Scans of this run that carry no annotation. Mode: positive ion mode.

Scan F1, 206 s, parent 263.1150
111.0764 -- 2.9
127.1096 -- 3.1
207.1260 -- 3.3
207.9482 -- 3.0
215.0217 -- 3.0
217.1556 -- 2.7
224.1050 -- 4.4
226.1530 -- 3.0
232.1035 -- 2.3
239.1028 -- 3.8
245.1373 -- 2.9
255.1209 -- 4.4
261.1100 -- 100.0
263.1181 -- 26.5

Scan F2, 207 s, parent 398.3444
170.1010 -- 2.3
201.1689 -- 2.4
209.0979 -- 2.4
219.0986 -- 3.2
295.9750 -- 3.0
301.1764 -- 2.5
318.0036 -- 3.7
332.1452 -- 2.8
337.0979 -- 10.0
337.2254 -- 2.5
338.1125 -- 3.7
357.1630 -- 2.0
377.0023 -- 3.1
398.3423 -- 100.0

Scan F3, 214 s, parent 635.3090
89.0547 -- 8.0
180.1006 -- 20.9
303.1726 -- 33.4
345.1433 -- 100.0
346.1457 -- 12.7
381.2177 -- 7.8
411.1411 -- 8.0
419.0674 -- 8.2
505.1828 -- 8.5
508.2921 -- 8.2
510.2219 -- 26.0
633.3046 -- 10.5
633.3621 -- 11.1
635.3114 -- 18.3

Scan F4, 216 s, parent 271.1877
97.0957 -- 8.9
135.0436 -- 7.6
152.9482 -- 6.6
161.9952 -- 7.0
185.0723 -- 7.9
191.1666 -- 7.9
243.0208 -- 7.6
250.1500 -- 8.3
250.9301 -- 6.3
253.1425 -- 6.3
254.9409 -- 6.6
261.1129 -- 9.9
266.0469 -- 6.6
271.1866 -- 100.0

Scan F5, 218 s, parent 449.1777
89.0538 -- 14.2
149.0558 -- 21.5
166.0851 -- 10.3
180.0996 -- 9.6
233.9570 -- 9.9
257.0759 -- 9.3
287.1432 -- 10.6
327.1483 -- 10.6
374.0654 -- 8.9
375.0925 -- 11.3
407.0611 -- 14.6
447.2179 -- 9.9
447.2890 -- 9.3
449.1776 -- 100.0

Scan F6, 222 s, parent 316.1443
105.0317 -- 4.8
110.0632 -- 4.1
133.1026 -- 4.8
138.0888 -- 6.3
149.0569 -- 100.0
150.0565 -- 6.8
180.0996 -- 35.4
181.1012 -- 5.3
215.1813 -- 5.9
254.1093 -- 4.1
258.0672 -- 5.6
278.1494 -- 4.5
279.2204 -- 4.2
303.1680 -- 16.7

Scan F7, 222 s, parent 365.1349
93.0656 -- 7.1
109.0616 -- 4.8
237.1043 -- 7.6
267.1254 -- 4.6
269.2390 -- 3.4
292.1267 -- 5.5
329.1102 -- 3.6
341.0202 -- 5.5
344.1200 -- 7.1
361.1401 -- 4.0
363.1680 -- 6.7
365.1366 -- 100.0

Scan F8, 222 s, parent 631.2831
245.1395 -- 5.7
303.1677 -- 9.5
324.1331 -- 5.3
347.1225 -- 12.8
357.1179 -- 4.9
365.1410 -- 13.7
382.8294 -- 6.2
402.1661 -- 7.1
440.2466 -- 5.8
491.2932 -- 5.1
492.3898 -- 6.4
508.2180 -- 6.4
629.3679 -- 5.3
631.2802 -- 100.0

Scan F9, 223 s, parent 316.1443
105.0300 -- 10.4
125.0760 -- 5.4
149.0574 -- 100.0
153.1086 -- 5.0
180.1006 -- 54.2
199.0035 -- 6.4
222.0486 -- 9.4
236.1338 -- 5.8
240.0508 -- 9.6
258.0592 -- 6.4
298.2211 -- 6.5
301.1881 -- 8.9
303.1725 -- 40.3
304.1744 -- 13.3

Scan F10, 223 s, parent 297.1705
124.0716 -- 16.5
126.0880 -- 34.8
131.0722 -- 25.0
154.0738 -- 16.1
163.0796 -- 34.2
166.0840 -- 74.1
168.1023 -- 17.1
172.0671 -- 9.8
172.0901 -- 12.3
180.1006 -- 100.0
181.1051 -- 31.6
235.1250 -- 21.5
279.2376 -- 9.8
291.1674 -- 12.0

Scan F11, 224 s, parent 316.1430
122.0477 -- 6.7
138.0944 -- 7.9
149.0569 -- 100.0
180.1006 -- 94.8
181.1024 -- 13.6
188.0396 -- 7.3
201.0253 -- 7.0
222.0536 -- 8.8
240.0557 -- 10.6
242.0694 -- 9.1
259.0648 -- 7.9
295.1333 -- 10.6
303.1689 -- 29.1
316.1399 -- 13.0

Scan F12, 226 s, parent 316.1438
105.0271 -- 11.6
149.0568 -- 52.0
166.0842 -- 4.6
180.1000 -- 100.0
181.1087 -- 12.5
222.0093 -- 5.3
224.0687 -- 7.2
240.0493 -- 9.0
275.1259 -- 5.3
280.2280 -- 5.2
300.2318 -- 5.3
303.1719 -- 44.9
304.1718 -- 8.3
305.1825 -- 8.3

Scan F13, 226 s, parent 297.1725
126.0885 -- 42.6
131.0706 -- 18.4
154.0746 -- 22.5
164.0594 -- 8.6
166.0845 -- 78.9
167.0873 -- 15.1
169.1051 -- 7.8
172.0811 -- 7.1
180.1006 -- 100.0
181.1055 -- 13.2
226.1207 -- 11.2
235.1318 -- 30.9
279.2253 -- 11.7
295.1577 -- 7.3

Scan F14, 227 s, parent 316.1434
99.9821 -- 7.4
105.0250 -- 6.4
136.1230 -- 9.1
137.1302 -- 6.6
149.0578 -- 100.0
150.0623 -- 13.2
179.1432 -- 6.1
180.0982 -- 40.2
203.0589 -- 7.6
206.0527 -- 7.1
224.0607 -- 5.6
269.1197 -- 6.9
279.2312 -- 10.3
303.1703 -- 23.8

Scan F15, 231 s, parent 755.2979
200.8905 -- 11.4
299.1452 -- 17.5
340.2112 -- 9.1
371.2088 -- 9.4
381.0948 -- 11.7
484.1680 -- 8.4
498.9878 -- 8.4
570.4832 -- 11.4
623.1318 -- 9.1
636.2797 -- 12.3
695.2932 -- 29.5
696.2911 -- 18.2
753.3923 -- 17.2
755.3068 -- 100.0

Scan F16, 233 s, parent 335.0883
97.0934 -- 75.0
153.0880 -- 75.0
180.8882 -- 60.7
213.9200 -- 89.3
226.9798 -- 64.3
243.0481 -- 89.3
245.1322 -- 100.0
279.2338 -- 85.7
290.0504 -- 89.3
300.1562 -- 64.3
333.2029 -- 60.7

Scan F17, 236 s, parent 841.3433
141.0125 -- 7.1
231.1246 -- 5.4
274.1353 -- 5.4
307.1276 -- 5.4
451.2476 -- 7.9
527.3738 -- 7.1
641.6566 -- 7.3
686.5225 -- 5.8
776.2817 -- 5.8
781.3165 -- 15.4
783.3245 -- 5.8
802.4038 -- 6.5
804.0085 -- 6.0
841.3442 -- 100.0

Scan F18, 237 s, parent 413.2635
95.0450 -- 75.0
117.9559 -- 87.5
157.1039 -- 62.5
177.1172 -- 90.0
331.0490 -- 70.0
351.2403 -- 75.0
355.4400 -- 100.0
372.0486 -- 80.0
373.2345 -- 70.0
376.0504 -- 75.0
384.6758 -- 77.5
391.1690 -- 72.5
405.7538 -- 67.5
410.2845 -- 67.5

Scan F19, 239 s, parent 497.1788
99.0774 -- 3.8
145.0618 -- 3.9
157.0841 -- 3.5
205.1654 -- 3.6
261.1001 -- 4.5
277.0717 -- 9.4
310.2090 -- 3.3
350.1778 -- 3.4
379.0219 -- 3.8
385.0277 -- 3.3
462.9704 -- 4.0
477.0430 -- 3.8
494.2741 -- 4.0
497.1825 -- 100.0

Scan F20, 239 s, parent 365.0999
99.9859 -- 4.8
125.0554 -- 6.5
167.0698 -- 8.7
188.9345 -- 5.8
188.9705 -- 8.7
203.1093 -- 9.2
243.0934 -- 8.0
261.9057 -- 6.8
293.1190 -- 6.5
322.2421 -- 8.2
335.1979 -- 6.3
345.2233 -- 8.7
363.2154 -- 5.1
365.0995 -- 100.0

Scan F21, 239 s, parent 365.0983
159.1181 -- 8.5
162.9758 -- 7.6
180.9900 -- 15.7
191.0631 -- 8.5
223.1221 -- 8.5
224.0898 -- 8.2
227.0906 -- 9.0
243.0934 -- 7.6
255.0980 -- 7.6
304.1537 -- 10.8
311.1327 -- 8.5
324.0246 -- 11.4
363.1820 -- 14.6
365.1030 -- 100.0

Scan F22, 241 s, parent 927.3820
437.1962 -- 24.8
510.9808 -- 8.2
549.9866 -- 12.3
601.3038 -- 9.7
613.1586 -- 8.8
687.1148 -- 8.5
797.1212 -- 9.4
807.3521 -- 8.8
848.7974 -- 10.7
867.3701 -- 16.7
868.3442 -- 10.1
908.0764 -- 9.4
922.8141 -- 15.1
927.3802 -- 100.0

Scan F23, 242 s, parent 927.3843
155.0687 -- 8.7
209.1303 -- 7.8
211.1066 -- 8.4
248.1302 -- 8.1
248.8268 -- 8.4
306.9708 -- 9.3
337.1057 -- 8.7
473.3116 -- 8.4
483.2205 -- 8.1
512.2865 -- 8.7
619.1480 -- 8.4
867.3651 -- 35.6
925.5316 -- 16.8
927.3832 -- 100.0

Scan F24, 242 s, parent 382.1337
153.0938 -- 45.2
159.0876 -- 37.0
161.1281 -- 38.3
179.0205 -- 41.1
225.1790 -- 35.6
227.0557 -- 28.8
259.0995 -- 30.1
265.1879 -- 35.6
305.0746 -- 43.8
307.8684 -- 31.5
333.6575 -- 32.9
345.0847 -- 30.1
370.0204 -- 32.9
382.1358 -- 100.0

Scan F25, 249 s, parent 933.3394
371.0836 -- 2.0
373.2215 -- 1.5
451.0450 -- 2.2
469.0470 -- 7.7
619.2252 -- 100.0
620.2261 -- 32.9
621.2271 -- 10.2
622.2284 -- 2.8
623.2195 -- 1.4
637.2330 -- 8.0
638.2388 -- 2.3
669.3268 -- 5.2
670.3267 -- 1.6
933.3452 -- 3.4

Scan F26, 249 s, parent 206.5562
81.0286 -- 8.1
105.0305 -- 100.0
179.0010 -- 30.6
182.9754 -- 7.7
187.0291 -- 8.7
195.0462 -- 31.6
196.1234 -- 8.1
197.0102 -- 25.8
203.0587 -- 7.7
204.0526 -- 27.4
204.9344 -- 5.5

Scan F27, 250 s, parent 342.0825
105.0294 -- 72.6
106.0343 -- 7.0
149.0567 -- 97.8
150.0610 -- 12.5
212.9778 -- 6.6
238.9978 -- 13.5
265.0152 -- 15.9
267.0136 -- 6.3
281.0275 -- 8.6
283.0255 -- 100.0
284.0319 -- 20.3
285.0302 -- 9.0
340.1127 -- 13.5
342.0812 -- 14.5

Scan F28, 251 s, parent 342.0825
105.0301 -- 52.3
106.0341 -- 7.4
149.0570 -- 100.0
212.9848 -- 7.3
238.9989 -- 13.3
257.0092 -- 6.1
265.0123 -- 20.7
267.0092 -- 6.1
281.0281 -- 10.3
283.0263 -- 88.8
284.0292 -- 15.9
340.1140 -- 21.9
340.2506 -- 8.5
342.0820 -- 16.8

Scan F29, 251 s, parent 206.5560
105.0008 -- 4.3
105.0300 -- 100.0
123.1113 -- 6.0
132.9683 -- 4.3
147.1041 -- 5.7
179.0007 -- 11.0
186.0460 -- 7.3
194.9711 -- 4.8
195.0490 -- 32.7
196.1181 -- 4.3
197.1340 -- 5.7
198.0132 -- 7.3
200.9859 -- 9.2
204.0552 -- 23.3

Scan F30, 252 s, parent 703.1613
285.0586 -- 3.0
337.1037 -- 9.6
371.0792 -- 2.5
387.2184 -- 2.8
389.0447 -- 14.6
390.0518 -- 4.2
391.0373 -- 4.8
393.0351 -- 3.3
407.0570 -- 100.0
408.0609 -- 25.1
409.0542 -- 21.2
410.0608 -- 3.7
411.0532 -- 3.6
703.1543 -- 7.4

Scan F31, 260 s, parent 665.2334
256.1869 -- 8.5
304.2052 -- 5.7
329.1781 -- 5.8
334.2145 -- 7.6
334.7119 -- 6.2
337.1042 -- 54.9
338.1065 -- 17.5
351.1186 -- 100.0
352.1229 -- 31.9
353.1197 -- 6.5
424.2476 -- 6.0
509.6752 -- 6.5
663.3277 -- 5.7
663.4680 -- 5.8

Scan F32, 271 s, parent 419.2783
109.0988 -- 7.4
129.0643 -- 6.5
149.0504 -- 9.0
227.1960 -- 6.5
245.2198 -- 7.0
261.0975 -- 6.5
306.1625 -- 6.5
356.2612 -- 6.1
379.2496 -- 5.6
394.2120 -- 6.1
417.2300 -- 7.2
417.2625 -- 30.1
417.7635 -- 11.2
419.2785 -- 100.0

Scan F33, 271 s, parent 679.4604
124.0814 -- 9.9
133.0829 -- 11.5
185.0702 -- 8.7
291.2364 -- 8.2
337.1049 -- 68.8
337.2051 -- 13.4
338.1070 -- 27.0
343.2258 -- 9.9
365.1344 -- 77.0
366.1369 -- 20.0
367.1425 -- 11.0
677.4000 -- 13.1
677.6810 -- 8.2
679.4637 -- 100.0

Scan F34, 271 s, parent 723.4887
177.1096 -- 8.5
272.1881 -- 7.6
308.0370 -- 8.0
365.1371 -- 23.6
366.1357 -- 8.9
425.2400 -- 8.0
475.3095 -- 9.2
479.3102 -- 11.7
516.5816 -- 8.5
654.0075 -- 8.0
719.5693 -- 7.3
721.3784 -- 9.6
721.4391 -- 9.6
723.4799 -- 100.0

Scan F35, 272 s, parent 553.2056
195.1221 -- 2.0
333.0957 -- 6.1
365.1358 -- 5.2
375.2471 -- 2.5
388.3008 -- 6.2
389.3087 -- 2.6
407.0045 -- 2.5
432.1722 -- 2.6
550.3539 -- 3.6
550.6516 -- 3.8
551.3309 -- 20.0
551.4026 -- 3.6
551.6484 -- 13.2
553.2032 -- 100.0

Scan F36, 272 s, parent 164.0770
105.0304 -- 100.0
106.0332 -- 19.8
121.0983 -- 2.2
123.0360 -- 2.9
125.0689 -- 1.6
136.0828 -- 2.1
164.0762 -- 69.6

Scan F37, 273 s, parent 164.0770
104.9954 -- 1.7
105.0296 -- 100.0
105.0677 -- 2.6
106.0329 -- 16.8
106.9202 -- 1.5
120.0792 -- 1.1
164.0770 -- 35.2

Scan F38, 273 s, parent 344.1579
105.0298 -- 13.5
163.0734 -- 100.0
164.0760 -- 10.8
165.0792 -- 1.2

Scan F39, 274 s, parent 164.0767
77.0320 -- 2.0
105.0292 -- 100.0
106.0332 -- 17.9
106.8909 -- 1.5
107.0332 -- 1.8
136.1187 -- 1.8
139.9772 -- 1.3
164.0766 -- 52.2

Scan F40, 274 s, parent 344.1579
105.0298 -- 11.4
106.0332 -- 1.0
163.0736 -- 100.0
164.0772 -- 10.3

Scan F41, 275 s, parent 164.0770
91.0475 -- 1.2
105.0292 -- 100.0
106.0331 -- 9.7
107.0276 -- 1.4
164.0775 -- 46.2

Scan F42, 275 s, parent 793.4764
89.0574 -- 2.6
124.0801 -- 1.7
133.0836 -- 3.5
177.1095 -- 2.9
188.1025 -- 1.5
210.1185 -- 1.9
221.1381 -- 1.7
291.2331 -- 2.6
365.1416 -- 1.9
782.9805 -- 3.7
790.4621 -- 2.9
790.9868 -- 9.4
791.4968 -- 6.3
793.4750 -- 100.0

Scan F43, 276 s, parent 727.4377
87.0385 -- 1.4
89.0547 -- 2.3
127.1456 -- 1.6
131.0686 -- 1.5
133.0837 -- 4.3
175.0944 -- 1.8
177.1104 -- 3.5
221.1375 -- 3.0
291.2330 -- 1.9
382.1138 -- 1.5
724.4207 -- 2.5
724.9545 -- 9.2
725.4573 -- 8.1
727.4348 -- 100.0

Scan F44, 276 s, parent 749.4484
87.0386 -- 1.2
89.0555 -- 1.8
133.0813 -- 5.6
166.0918 -- 1.2
177.1109 -- 2.5
221.1346 -- 1.5
247.2007 -- 2.0
291.2292 -- 1.5
355.2321 -- 1.2
738.4737 -- 1.4
746.4386 -- 2.4
746.9633 -- 11.4
747.4696 -- 7.5
749.4485 -- 100.0

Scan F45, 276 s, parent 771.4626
89.0525 -- 2.9
133.0819 -- 5.1
144.0769 -- 2.3
155.0989 -- 2.1
177.1114 -- 6.2
232.1265 -- 2.7
247.2056 -- 2.2
291.2318 -- 1.7
365.1346 -- 2.8
738.4503 -- 1.7
768.4555 -- 2.2
768.9808 -- 9.3
769.4874 -- 7.5
771.4589 -- 100.0

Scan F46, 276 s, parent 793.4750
133.0805 -- 1.8
144.0755 -- 1.8
168.1041 -- 2.6
188.1044 -- 2.5
247.2039 -- 2.6
254.1422 -- 3.6
291.2341 -- 4.6
365.1363 -- 2.5
760.4714 -- 2.1
761.9804 -- 2.3
790.4633 -- 2.6
790.9905 -- 9.5
791.4974 -- 7.9
793.4721 -- 100.0

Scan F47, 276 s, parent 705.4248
133.0827 -- 1.6
177.1119 -- 1.3
365.1362 -- 100.0
366.1393 -- 17.8
367.1427 -- 1.9
702.9438 -- 4.0
703.4422 -- 2.9
705.4209 -- 45.2

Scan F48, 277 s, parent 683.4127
89.0554 -- 3.3
133.0849 -- 2.7
177.1104 -- 2.0
199.1256 -- 2.3
221.1397 -- 1.6
291.2331 -- 4.1
337.1031 -- 1.3
338.1049 -- 1.3
365.1348 -- 6.7
366.1404 -- 4.8
367.1438 -- 1.6
680.9289 -- 5.6
681.4317 -- 6.3
683.4083 -- 100.0

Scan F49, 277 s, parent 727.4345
133.0813 -- 5.2
146.0890 -- 1.2
177.1095 -- 2.7
221.1387 -- 1.5
247.2026 -- 1.2
265.1584 -- 1.1
684.3879 -- 1.4
694.4335 -- 1.0
694.9362 -- 1.2
724.4228 -- 2.5
724.4931 -- 1.2
724.9523 -- 5.9
725.4619 -- 5.8
727.4347 -- 100.0

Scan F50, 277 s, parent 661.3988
89.0550 -- 3.8
124.0782 -- 2.0
133.0839 -- 5.5
155.0932 -- 1.8
177.1111 -- 5.2
221.1378 -- 3.6
243.1516 -- 1.9
291.2303 -- 2.8
365.1369 -- 21.7
366.1396 -- 3.8
658.3904 -- 2.9
658.9135 -- 5.3
659.4208 -- 7.5
661.3956 -- 100.0

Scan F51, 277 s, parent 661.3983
89.0561 -- 2.9
133.0829 -- 3.9
177.1132 -- 3.0
221.1358 -- 1.9
243.1516 -- 0.9
291.2341 -- 1.6
365.1361 -- 5.5
366.1393 -- 1.3
587.3326 -- 1.3
650.4033 -- 1.2
658.3851 -- 2.4
658.9171 -- 7.8
659.4198 -- 6.9
661.3957 -- 100.0

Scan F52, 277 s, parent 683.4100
89.0569 -- 1.3
133.0827 -- 4.4
166.0883 -- 1.4
177.1129 -- 1.0
210.1147 -- 1.3
221.1381 -- 2.2
291.2308 -- 1.1
365.1404 -- 3.3
366.1390 -- 2.3
650.3975 -- 1.0
680.3985 -- 1.8
680.9293 -- 7.9
681.4348 -- 4.7
683.4093 -- 100.0

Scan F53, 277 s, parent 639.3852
87.0396 -- 1.3
89.0539 -- 2.9
133.0819 -- 3.9
177.1114 -- 1.4
221.1373 -- 1.4
243.1518 -- 1.3
291.2322 -- 1.4
337.1009 -- 1.4
339.1512 -- 1.3
343.2228 -- 1.3
636.3718 -- 3.4
636.8991 -- 6.0
637.4064 -- 3.9
639.3823 -- 100.0

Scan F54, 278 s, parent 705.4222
89.0624 -- 2.0
133.0815 -- 2.9
177.1092 -- 2.4
221.1397 -- 1.6
337.2057 -- 1.8
355.2255 -- 2.3
365.1353 -- 22.1
366.1355 -- 6.8
639.3956 -- 2.4
642.3746 -- 1.5
702.4116 -- 3.1
702.9425 -- 9.0
703.4391 -- 5.9
705.4222 -- 100.0

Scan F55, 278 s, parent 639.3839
89.0547 -- 2.2
131.0599 -- 1.2
133.0831 -- 1.2
166.0901 -- 2.0
177.1085 -- 2.2
221.1377 -- 3.0
232.1225 -- 1.5
337.2045 -- 1.5
339.1560 -- 2.4
343.2236 -- 1.4
636.4423 -- 1.4
636.9059 -- 4.8
637.4045 -- 2.6
639.3828 -- 100.0

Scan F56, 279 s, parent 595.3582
133.0830 -- 3.7
177.1124 -- 3.1
188.1056 -- 1.6
210.1173 -- 1.4
221.1373 -- 1.9
247.2027 -- 1.6
301.1567 -- 4.0
302.1586 -- 3.7
303.1667 -- 1.8
304.1730 -- 2.2
592.3374 -- 4.0
592.8705 -- 2.4
593.3844 -- 3.6
595.3557 -- 100.0

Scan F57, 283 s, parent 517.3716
133.0858 -- 0.6
517.3716 -- 100.0

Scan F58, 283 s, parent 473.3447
473.3450 -- 100.0

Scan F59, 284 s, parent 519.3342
89.0557 -- 1.8
133.0838 -- 1.6
516.3259 -- 1.7
517.3714 -- 100.0
519.3339 -- 51.7

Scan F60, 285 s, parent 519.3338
133.0826 -- 2.9
155.0987 -- 1.4
177.1106 -- 3.3
508.8417 -- 1.1
516.3220 -- 1.8
516.8190 -- 2.0
517.3723 -- 100.0
519.3333 -- 77.5

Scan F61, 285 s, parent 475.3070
85.0996 -- 1.1
89.0547 -- 2.5
133.0836 -- 2.9
177.1107 -- 1.8
464.3208 -- 1.2
472.2971 -- 1.9
472.7928 -- 1.4
473.3453 -- 100.0
475.3065 -- 77.9

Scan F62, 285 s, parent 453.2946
85.0963 -- 2.3
89.0544 -- 5.1
99.1134 -- 1.1
133.0825 -- 7.7
155.0979 -- 1.9
177.1102 -- 3.3
199.1211 -- 1.3
283.1776 -- 1.2
442.3039 -- 1.6
450.2834 -- 1.3
450.7872 -- 2.8
451.2912 -- 1.5
451.3629 -- 2.1
453.2936 -- 100.0

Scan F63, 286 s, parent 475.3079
85.0969 -- 1.1
89.0555 -- 2.4
102.0641 -- 1.1
133.0836 -- 4.6
155.0973 -- 1.0
177.1107 -- 2.3
221.1388 -- 1.8
243.1508 -- 0.9
373.2154 -- 1.3
464.3138 -- 1.3
472.2946 -- 1.5
472.8000 -- 2.3
473.3452 -- 80.9
475.3076 -- 100.0

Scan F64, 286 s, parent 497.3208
85.0970 -- 0.8
89.0558 -- 3.1
99.1129 -- 0.9
133.0821 -- 2.6
177.1103 -- 4.2
199.1218 -- 1.0
221.1388 -- 1.0
327.2023 -- 0.9
395.2249 -- 0.9
486.3305 -- 0.8
494.3093 -- 2.8
494.8184 -- 1.4
495.3871 -- 1.1
497.3197 -- 100.0

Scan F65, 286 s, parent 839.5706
89.0546 -- 0.5
835.6192 -- 1.1
837.5516 -- 0.6
839.5703 -- 100.0

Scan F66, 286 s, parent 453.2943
80.0501 -- 0.8
85.0959 -- 1.6
89.0539 -- 4.0
99.1139 -- 1.3
133.0829 -- 3.8
155.0965 -- 1.0
177.1115 -- 3.4
221.1385 -- 1.7
283.1743 -- 2.3
450.2891 -- 1.4
450.7895 -- 2.5
451.2912 -- 2.3
451.3620 -- 1.1
453.2927 -- 100.0

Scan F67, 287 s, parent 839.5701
835.6170 -- 0.9
836.6127 -- 0.6
839.5700 -- 100.0

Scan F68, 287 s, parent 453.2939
85.0949 -- 1.3
89.0557 -- 3.1
113.1290 -- 1.1
124.0765 -- 1.1
133.0843 -- 5.3
155.0997 -- 1.4
177.1114 -- 3.2
199.1234 -- 1.3
283.1723 -- 1.2
450.2849 -- 2.3
450.7851 -- 3.0
451.2871 -- 1.4
451.3618 -- 1.0
453.2936 -- 100.0

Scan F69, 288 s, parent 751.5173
751.5172 -- 100.0

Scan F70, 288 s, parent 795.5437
791.5902 -- 0.5
795.5433 -- 100.0

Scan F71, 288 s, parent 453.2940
85.0939 -- 1.6
86.1009 -- 0.8
89.0545 -- 2.7
107.0672 -- 0.8
133.0822 -- 4.4
155.0956 -- 1.9
177.1102 -- 4.3
199.1236 -- 1.0
221.1393 -- 1.0
351.7024 -- 0.9
450.2827 -- 1.8
450.7849 -- 3.8
451.2784 -- 0.9
453.2932 -- 100.0

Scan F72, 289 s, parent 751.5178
751.5186 -- 100.0

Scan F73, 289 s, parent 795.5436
791.5884 -- 0.7
795.5435 -- 100.0

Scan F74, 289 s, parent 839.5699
835.6226 -- 0.6
836.6120 -- 0.5
839.5693 -- 100.0

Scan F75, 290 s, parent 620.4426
540.0062 -- 3.4
620.4431 -- 100.0

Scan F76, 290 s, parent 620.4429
540.0087 -- 1.9
620.4429 -- 100.0

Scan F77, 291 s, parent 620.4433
540.0043 -- 1.9
620.4425 -- 100.0

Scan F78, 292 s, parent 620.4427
540.0069 -- 2.7
620.4427 -- 100.0

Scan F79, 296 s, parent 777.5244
179.0642 -- 1.6
315.0941 -- 2.3
355.2836 -- 70.8
356.2871 -- 12.5
357.2891 -- 3.9
389.1732 -- 3.4
445.2342 -- 100.0
446.2371 -- 18.1
447.2560 -- 1.6
448.2363 -- 2.6
773.5674 -- 1.5
774.5585 -- 1.4
775.4238 -- 1.4
777.5336 -- 1.5

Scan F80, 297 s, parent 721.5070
274.2377 -- 1.0
304.1515 -- 0.6
329.1667 -- 0.7
385.1786 -- 0.9
388.2315 -- 0.6
425.0103 -- 0.6
431.2896 -- 0.6
514.1295 -- 0.6
663.4639 -- 1.0
718.5693 -- 0.7
719.4291 -- 0.7
719.4763 -- 1.2
719.5282 -- 0.9
721.5071 -- 100.0

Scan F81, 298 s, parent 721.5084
337.0954 -- 0.9
385.1820 -- 1.0
407.1949 -- 0.5
422.2099 -- 0.5
516.2649 -- 0.6
524.2753 -- 0.9
528.9879 -- 0.5
648.3858 -- 0.6
662.4033 -- 0.6
718.7108 -- 0.5
719.4859 -- 1.8
721.5084 -- 100.0

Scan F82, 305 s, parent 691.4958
150.0563 -- 3.1
162.0981 -- 3.2
337.0994 -- 11.4
338.1078 -- 4.6
349.2354 -- 3.2
351.2501 -- 3.7
375.2662 -- 3.2
674.5081 -- 3.2
687.4656 -- 7.6
688.4836 -- 12.8
689.4379 -- 4.4
689.4976 -- 9.1
689.5746 -- 4.7
691.4935 -- 100.0

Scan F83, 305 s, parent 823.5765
175.1479 -- 4.2
399.1805 -- 4.0
427.2978 -- 4.9
456.2723 -- 4.2
485.1184 -- 4.4
507.3607 -- 3.7
545.3276 -- 7.1
795.2034 -- 4.0
819.5049 -- 5.5
819.5614 -- 11.7
820.5361 -- 19.1
821.5104 -- 7.0
821.5367 -- 10.0
823.5732 -- 100.0

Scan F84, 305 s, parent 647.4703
187.1231 -- 5.2
254.8183 -- 5.6
321.2162 -- 6.0
337.0987 -- 17.7
338.1038 -- 6.0
382.3207 -- 5.4
385.0263 -- 5.6
504.3214 -- 6.0
617.5352 -- 6.9
644.4483 -- 11.7
645.2962 -- 7.3
645.3885 -- 11.2
645.4515 -- 10.6
647.4641 -- 100.0

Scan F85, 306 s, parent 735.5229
111.1191 -- 2.9
175.1026 -- 4.2
277.2151 -- 2.2
298.2607 -- 2.5
366.1483 -- 2.8
419.2848 -- 3.1
617.4075 -- 2.3
710.2899 -- 2.5
731.4932 -- 4.8
732.4921 -- 11.9
732.5793 -- 3.5
733.4779 -- 6.9
733.5217 -- 6.2
735.5225 -- 100.0

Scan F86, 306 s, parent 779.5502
372.9807 -- 4.9
450.3204 -- 5.8
465.3077 -- 5.8
524.4936 -- 7.8
588.2850 -- 3.7
657.5141 -- 3.6
679.4281 -- 3.6
775.4396 -- 4.0
775.5177 -- 9.6
775.5663 -- 4.9
776.4198 -- 4.5
776.5214 -- 3.7
777.5070 -- 4.9
779.5481 -- 100.0

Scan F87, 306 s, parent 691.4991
180.9991 -- 2.8
191.0285 -- 2.8
201.1464 -- 3.2
337.1047 -- 9.1
338.1032 -- 3.2
515.2784 -- 2.9
650.0023 -- 3.4
687.4529 -- 4.7
688.3955 -- 2.9
688.4724 -- 9.5
688.5139 -- 4.8
689.4244 -- 4.5
689.4733 -- 10.6
691.4927 -- 100.0

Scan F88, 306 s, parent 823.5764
197.1566 -- 4.9
243.1501 -- 3.8
269.0671 -- 3.8
369.3046 -- 3.8
451.2589 -- 4.9
453.2732 -- 5.7
509.2165 -- 3.8
667.8046 -- 3.8
792.3828 -- 5.2
819.5416 -- 12.8
819.6192 -- 3.8
820.5469 -- 11.2
821.5521 -- 11.2
823.5735 -- 100.0

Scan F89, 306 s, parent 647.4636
107.0677 -- 5.0
111.0780 -- 4.7
173.0821 -- 4.4
316.1130 -- 5.9
337.0479 -- 4.4
337.1054 -- 30.1
338.1057 -- 6.8
499.2966 -- 5.0
638.3909 -- 4.6
644.0061 -- 9.1
644.4351 -- 6.2
645.4074 -- 8.4
645.4514 -- 12.8
647.4696 -- 100.0

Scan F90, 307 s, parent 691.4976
238.1648 -- 2.1
337.1069 -- 11.0
339.1176 -- 2.1
377.2833 -- 2.3
617.1359 -- 1.9
629.0183 -- 1.9
629.3765 -- 1.9
631.4044 -- 2.9
686.4156 -- 2.1
688.4014 -- 2.4
688.4560 -- 3.5
689.4260 -- 3.9
689.4713 -- 4.8
691.4939 -- 100.0

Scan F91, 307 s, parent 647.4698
317.2427 -- 2.7
337.1038 -- 17.5
338.1086 -- 4.7
377.1079 -- 2.3
483.1743 -- 3.4
616.9183 -- 3.3
627.4525 -- 2.6
643.9716 -- 2.5
644.0132 -- 2.7
644.4373 -- 8.0
645.3701 -- 2.6
645.4346 -- 4.9
645.4600 -- 6.3
647.4675 -- 100.0

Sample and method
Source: Homo sapiens
Acquired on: maXis
Study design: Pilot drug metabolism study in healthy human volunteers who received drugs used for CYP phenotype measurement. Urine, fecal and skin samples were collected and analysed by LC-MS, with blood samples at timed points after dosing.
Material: feces
Clinical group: healthy
Project: DrugMetabolism
Repository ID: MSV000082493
